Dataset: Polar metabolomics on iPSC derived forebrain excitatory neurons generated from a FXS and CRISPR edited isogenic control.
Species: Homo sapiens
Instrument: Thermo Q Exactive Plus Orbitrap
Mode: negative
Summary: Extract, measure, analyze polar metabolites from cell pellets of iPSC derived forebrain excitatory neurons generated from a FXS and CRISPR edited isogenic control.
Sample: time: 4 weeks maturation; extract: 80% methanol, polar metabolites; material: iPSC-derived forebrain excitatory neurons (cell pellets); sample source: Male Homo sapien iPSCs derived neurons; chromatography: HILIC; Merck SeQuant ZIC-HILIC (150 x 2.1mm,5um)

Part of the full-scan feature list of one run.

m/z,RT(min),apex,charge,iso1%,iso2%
408.142,4.98,8.6e4,1,18,-
188.082,4.98,8.1e4,-,-,-
131.060,4.98,7.7e4,-,-,-
197.057,4.98,7.4e4,-,-,-
214.109,4.98,7.3e4,-,-,-
538.194,4.98,6.9e4,1,30,-
162.055,4.98,6.8e4,-,-,-
72.008,4.98,6.6e4,-,-,-
106.980,4.98,6.0e4,-,-,-
254.116,4.98,5.9e4,-,-,-
216.052,4.98,5.7e4,-,-,-
141.020,4.98,5.6e4,-,-,-
96.044,4.98,5.4e4,-,-,-
199.098,4.98,5.3e4,-,-,-
280.095,4.98,5.3e4,-,-,-
145.059,4.98,4.5e4,-,-,-
279.112,4.98,4.1e4,-,-,-
245.079,4.98,3.9e4,-,-,-
293.127,4.98,3.7e4,-,-,-
222.030,4.98,3.6e4,-,-,-
295.107,4.98,3.5e4,-,-,-
227.057,4.98,3.2e4,-,-,-
249.049,4.98,2.7e5,-,-,-
117.020,5.00,2.6e5,-,-,-
190.061,5.00,1.0e5,-,-,-
97.003,5.00,8.5e4,-,-,-
391.126,5.00,8.4e4,-,-,-
187.081,5.00,7.9e4,-,-,-
189.089,5.00,7.9e4,-,-,-
160.070,5.00,7.4e4,-,-,-
170.071,5.00,6.2e4,-,-,-
165.018,5.00,6.1e4,-,-,-
139.014,5.00,6.0e4,-,-,-
215.104,5.00,5.9e4,-,-,-
265.148,5.00,5.7e4,-,-,-
306.058,5.00,5.6e4,-,-,-
132.867,5.00,5.1e4,-,-,-
385.071,5.00,5.0e4,1,15,27
155.045,5.00,5.0e4,-,-,-
188.046,5.00,4.5e4,-,-,-
